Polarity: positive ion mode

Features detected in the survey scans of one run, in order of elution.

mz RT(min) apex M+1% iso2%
670.785 2.61 7.6e3 - -
671.209 2.61 6.9e3 - -
924.471 2.61 6.9e3 - -
695.073 2.61 6.9e3 - -
642.622 2.61 6.5e3 - -
642.484 2.61 6.3e3 - -
840.742 2.61 6.2e3 58 -
835.085 2.61 6.2e3 - -
834.083 2.61 5.9e3 - -
994.304 2.61 5.8e3 - -
831.750 2.61 5.7e3 85 -
782.409 2.61 5.7e3 100 -
749.222 2.61 5.6e3 65 -
621.949 2.61 5.4e3 - -
642.338 2.61 5.3e3 - -
777.068 2.61 4.9e3 - -
695.213 2.61 4.9e3 - -
840.573 2.61 4.7e3 124 -
694.786 2.61 4.7e3 - -
619.319 2.61 4.6e3 - -
950.286 2.61 4.5e3 - -
745.798 2.61 4.5e3 - -
950.489 2.61 4.5e3 - -
642.765 2.61 4.1e3 - -
783.072 2.61 4.1e3 - -
841.070 2.61 4.0e3 - -
695.359 2.61 4.0e3 - -
552.517 2.61 4.0e3 - -
818.422 2.61 3.9e3 - -
798.403 2.61 3.7e3 - -
587.182 2.61 3.7e3 - -
562.302 2.61 3.7e3 - -
713.355 2.61 3.6e3 - -
207.149 2.61 2.5e4 12 -
448.188 2.61 1.4e4 54 -
749.391 2.61 6.7e3 - -
678.779 2.61 5.1e3 - -
298.042 2.61 4.9e3 - -
671.778 2.61 4.3e3 - -
448.862 2.61 4.0e3 - -
